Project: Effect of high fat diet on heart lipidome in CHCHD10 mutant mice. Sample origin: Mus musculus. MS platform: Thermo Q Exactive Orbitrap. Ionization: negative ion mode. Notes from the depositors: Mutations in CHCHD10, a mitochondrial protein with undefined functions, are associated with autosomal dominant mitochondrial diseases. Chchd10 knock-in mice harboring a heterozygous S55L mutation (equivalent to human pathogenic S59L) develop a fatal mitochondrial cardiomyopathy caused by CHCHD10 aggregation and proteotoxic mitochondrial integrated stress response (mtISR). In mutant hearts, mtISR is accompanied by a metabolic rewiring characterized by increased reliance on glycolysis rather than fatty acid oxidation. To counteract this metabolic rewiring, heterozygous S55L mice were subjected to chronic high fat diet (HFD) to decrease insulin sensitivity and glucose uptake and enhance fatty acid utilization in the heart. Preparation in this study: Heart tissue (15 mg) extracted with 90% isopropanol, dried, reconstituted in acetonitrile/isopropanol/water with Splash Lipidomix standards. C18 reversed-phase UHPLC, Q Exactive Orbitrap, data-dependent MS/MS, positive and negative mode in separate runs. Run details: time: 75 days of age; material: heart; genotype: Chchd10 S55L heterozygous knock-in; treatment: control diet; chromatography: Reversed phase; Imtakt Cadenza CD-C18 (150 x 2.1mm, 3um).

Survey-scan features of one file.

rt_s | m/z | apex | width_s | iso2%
854 | 832.5135 | 2.6e6 | 16 | -
854 | 864.5318 | 7.7e5 | 14 | 48
855 | 1010.5350 | 7.1e5 | 15 | -
861 | 857.5183 | 3.1e7 | 13 | 16
861 | 925.5059 | 2.1e6 | 13 | 18
862 | 824.5447 | 1.5e6 | 17 | -
862 | 942.4950 | 6.3e5 | 14 | 19
867 | 810.5079 | 1.2e6 | 10 | 14
869 | 951.5213 | 2.3e6 | 13 | 19
870 | 883.5338 | 3.5e7 | 12 | 17
872 | 821.5338 | 1.2e6 | 10 | 16
872 | 968.5112 | 7.4e5 | 14 | 21
873 | 760.4920 | 3.9e6 | 13 | 12
874 | 774.5289 | 1.9e6 | 13 | 13
883 | 782.4979 | 9.9e5 | 14 | 14
886 | 833.5186 | 7.1e6 | 13 | 13
888 | 900.5759 | 6.0e5 | 14 | 21
889 | 800.5447 | 4.9e6 | 15 | 14
893 | 850.5601 | 2.3e7 | 13 | 15
893 | 918.5473 | 2.3e6 | 14 | 17
893 | 808.5133 | 1.6e6 | 15 | 16
893 | 867.5500 | 1.2e6 | 14 | -
893 | 840.5317 | 6.6e5 | 15 | 44
895 | 859.5335 | 9.6e6 | 13 | 14
896 | 927.5218 | 6.3e5 | 13 | 21
901 | 876.5754 | 1.0e6 | 12 | 18
902 | 824.5447 | 3.2e6 | 13 | -
902 | 769.5024 | 6.8e5 | 10 | -
903 | 786.5077 | 1.6e7 | 13 | 14
903 | 854.4952 | 1.8e6 | 14 | 14
905 | 790.5019 | 9.1e5 | 14 | 19
907 | 733.5503 | 1.5e6 | 13 | 9
910 | 758.4976 | 2.3e6 | 14 | -
914 | 736.4921 | 3.1e6 | 12 | 12
917 | 784.5132 | 8.2e5 | 14 | -
917 | 962.5347 | 6.7e5 | 20 | 36
918 | 894.5474 | 3.1e6 | 17 | 38
921 | 826.5603 | 4.5e7 | 14 | 50
921 | 843.5498 | 1.6e6 | 17 | 15
922 | 816.5320 | 1.1e6 | 15 | -
923 | 859.5336 | 5.0e6 | 14 | 16
929 | 745.5024 | 1.2e7 | 12 | 19
929 | 813.4906 | 8.0e5 | 12 | 22
931 | 763.5606 | 9.8e5 | 12 | 13
932 | 885.5498 | 4.9e6 | 13 | 17
932 | 1195.7315 | 7.1e5 | 12 | 29
936 | 871.5341 | 4.1e6 | 11 | 16
936 | 771.5180 | 2.4e6 | 14 | -
939 | 1179.7365 | 3.3e6 | 12 | 26
940 | 712.4923 | 2.6e6 | 12 | -
942 | 808.5135 | 8.8e5 | 15 | -
943 | 830.4960 | 7.6e5 | 13 | 20
944 | 753.5415 | 1.1e7 | 13 | 11
944 | 762.5078 | 7.3e6 | 13 | 13
944 | 752.5355 | 7.6e5 | 13 | -
947 | 773.5335 | 2.5e7 | 12 | 13
947 | 841.5216 | 1.3e6 | 12 | -
951 | 788.5204 | 6.0e5 | 12 | -
953 | 736.4923 | 2.2e6 | 10 | -
954 | 1205.7518 | 1.2e6 | 14 | 26
955 | 747.5190 | 7.0e5 | 14 | -
957 | 854.5776 | 1.2e6 | 13 | -
957 | 920.5558 | 8.0e5 | 20 | -
960 | 850.5601 | 1.2e8 | 13 | 17
960 | 867.5499 | 2.0e6 | 20 | -
960 | 840.5318 | 1.7e6 | 15 | 41
961 | 740.5460 | 2.6e7 | 12 | 11
961 | 918.5474 | 4.2e6 | 17 | -
961 | 739.5403 | 1.5e6 | 12 | -
961 | 1546.1051 | 6.4e5 | 10 | 56
964 | 790.5362 | 1.1e6 | 14 | -
967 | 876.5755 | 1.5e7 | 15 | 16
967 | 859.5336 | 6.1e6 | 12 | 18
969 | 909.5495 | 1.6e7 | 10 | 23
969 | 738.5078 | 1.2e7 | 12 | 10
970 | 806.4954 | 8.5e5 | 12 | 9
970 | 944.5625 | 7.7e5 | 14 | -
975 | 770.5126 | 8.1e6 | 12 | 15
975 | 885.5494 | 7.5e6 | 14 | 17
975 | 838.5006 | 6.0e5 | 8 | -
976 | 712.4922 | 1.2e6 | 13 | 10
976 | 788.5225 | 6.5e5 | 12 | -
980 | 750.5285 | 5.0e6 | 12 | 13
981 | 815.5534 | 2.8e6 | 10 | 13
981 | 764.5553 | 1.9e6 | 10 | 12
981 | 737.5370 | 1.1e6 | 12 | -
982 | 747.5657 | 5.4e7 | 12 | 12
982 | 687.5396 | 1.5e6 | 10 | 12
982 | 1450.1317 | 1.0e6 | 7 | 43
984 | 810.5278 | 7.1e5 | 14 | -
986 | 1537.0945 | 2.2e6 | 8 | 58
987 | 856.5102 | 3.1e6 | 10 | 18
987 | 834.4463 | 9.2e5 | 10 | -
989 | 834.5288 | 1.4e8 | 11 | 17
990 | 873.5486 | 7.3e5 | 10 | -
991 | 776.5445 | 1.4e7 | 11 | 12
991 | 782.6377 | 1.1e7 | 10 | 12
991 | 744.4973 | 6.1e5 | 13 | -
994 | 843.5486 | 1.1e6 | 10 | -
995 | 826.5604 | 1.6e8 | 10 | 14
995 | 894.5468 | 2.0e6 | 9 | -
995 | 816.5321 | 1.6e6 | 10 | 47
995 | 848.5433 | 9.2e5 | 10 | -
996 | 766.5388 | 1.4e6 | 9 | -
999 | 861.5499 | 6.9e6 | 15 | -
1000 | 885.5495 | 3.7e8 | 14 | 16
1000 | 852.5757 | 2.9e7 | 14 | 16
1000 | 773.5815 | 3.3e6 | 13 | 17
1000 | 953.5362 | 3.0e6 | 14 | 19
1000 | 221.3899 | 1.2e6 | 13 | -
1003 | 855.5875 | 1.1e6 | 14 | -
1005 | 1544.0682 | 7.9e5 | 11 | -
1006 | 762.5076 | 1.5e8 | 10 | 13
1006 | 911.5649 | 3.9e6 | 11 | 14
1006 | 1526.0211 | 2.6e6 | 7 | 43
1006 | 830.4963 | 2.1e6 | 9 | 21
1006 | 1570.0826 | 1.1e6 | 10 | -
1008 | 1552.0364 | 2.0e6 | 8 | 54
1011 | 746.5130 | 1.9e6 | 9 | -
1011 | 856.5109 | 1.6e6 | 9 | 20
1011 | 1578.0510 | 1.1e6 | 7 | 46
1012 | 788.5235 | 1.2e8 | 10 | 14
1013 | 1546.0840 | 4.6e6 | 8 | 47
1013 | 1520.0682 | 1.8e6 | 8 | 40
1014 | 760.5139 | 1.4e6 | 13 | -
1015 | 834.5653 | 1.5e7 | 11 | 15
1016 | 792.5323 | 3.1e6 | 13 | 39
1016 | 200.6423 | 8.4e5 | 11 | -
1016 | 720.4975 | 8.1e5 | 16 | -
1016 | 1592.1235 | 6.4e5 | 9 | -
1018 | 802.5603 | 3.0e8 | 13 | 13
1018 | 1560.1208 | 8.7e6 | 9 | 44
1018 | 870.5474 | 2.8e6 | 16 | 15
1018 | 721.5027 | 1.7e6 | 11 | -
1019 | 742.5375 | 3.7e6 | 9 | 11
1019 | 1505.0782 | 1.8e6 | 9 | 60
1019 | 1568.0898 | 9.9e5 | 9 | -
1020 | 861.5493 | 4.9e7 | 11 | 16
1020 | 810.5287 | 2.6e7 | 14 | 14
1021 | 1586.1359 | 5.0e6 | 10 | 51
1021 | 819.5508 | 2.0e6 | 19 | -
1022 | 747.5180 | 7.5e7 | 13 | 13
1022 | 860.5801 | 2.0e6 | 11 | -
1023 | 828.5758 | 1.8e8 | 13 | 15
1023 | 1531.0938 | 1.4e6 | 11 | 54
1023 | 768.5538 | 1.4e6 | 11 | 21
1023 | 865.5798 | 9.6e5 | 9 | -
1023 | 1594.1093 | 6.1e5 | 16 | -
1026 | 818.5476 | 1.9e6 | 13 | -
1026 | 824.5439 | 9.0e5 | 15 | -
1027 | 836.5425 | 5.5e6 | 15 | -
1027 | 873.5493 | 1.2e6 | 11 | -
1028 | 814.5387 | 1.5e6 | 15 | 16
1028 | 845.5663 | 1.5e6 | 11 | 16
1029 | 896.5633 | 2.5e6 | 15 | 18
1031 | 797.5343 | 1.7e6 | 11 | 14
1033 | 749.5805 | 3.3e6 | 10 | 12
1035 | 688.4923 | 3.1e6 | 10 | 14
1035 | 722.5132 | 7.5e5 | 10 | 14
1036 | 806.4954 | 2.8e6 | 9 | 20
1036 | 1478.0217 | 2.1e6 | 8 | 48
1036 | 1496.0685 | 7.3e5 | 9 | 53
1037 | 738.5081 | 1.2e8 | 10 | 12
1037 | 836.5805 | 1.3e7 | 10 | 14
1037 | 878.5917 | 2.9e6 | 21 | 21
1037 | 1522.0836 | 1.1e6 | 15 | -
1037 | 818.5394 | 9.8e5 | 17 | -
1038 | 786.5288 | 2.8e7 | 11 | -
1038 | 1546.0835 | 7.3e5 | 10 | -
1039 | 852.5758 | 2.1e7 | 11 | -
1039 | 1504.0375 | 1.9e6 | 8 | 49
1041 | 862.5968 | 2.8e6 | 10 | 16
1041 | 744.5635 | 9.0e5 | 11 | 19
1042 | 832.5111 | 2.0e6 | 14 | -
1042 | 776.5204 | 7.5e5 | 10 | 22
1042 | 1572.1007 | 7.0e5 | 10 | 63
1043 | 764.5233 | 1.2e8 | 11 | 14
1043 | 911.5652 | 6.7e6 | 11 | 18
1043 | 1530.0509 | 1.8e6 | 8 | 45
1043 | 1548.0982 | 1.5e6 | 10 | 51
1044 | 797.6042 | 1.3e7 | 10 | 14
1044 | 796.5981 | 7.8e5 | 11 | -
1045 | 791.5391 | 1.7e6 | 17 | 10
1045 | 761.5821 | 1.3e6 | 11 | 17
1046 | 848.5444 | 1.0e6 | 15 | -
1047 | 887.5652 | 9.6e7 | 11 | 17
1049 | 810.5651 | 1.5e7 | 10 | 14
1049 | 955.5530 | 1.5e6 | 10 | 17
1049 | 849.5470 | 1.0e6 | 15 | -
1050 | 854.5899 | 9.5e6 | 22 | 16
1050 | 1223.7627 | 1.9e6 | 10 | 24
1050 | 790.5660 | 8.0e5 | 10 | -
1053 | 1207.7678 | 8.0e6 | 9 | 30
1053 | 840.5759 | 4.8e6 | 10 | 16
1053 | 816.5767 | 1.7e6 | 10 | -
1054 | 899.5653 | 2.6e6 | 10 | 16
1054 | 801.5660 | 6.8e5 | 10 | -
1054 | 1498.0854 | 6.2e5 | 8 | 52
1056 | 782.4951 | 2.4e6 | 9 | 12
1056 | 1430.0222 | 2.0e6 | 7 | 43
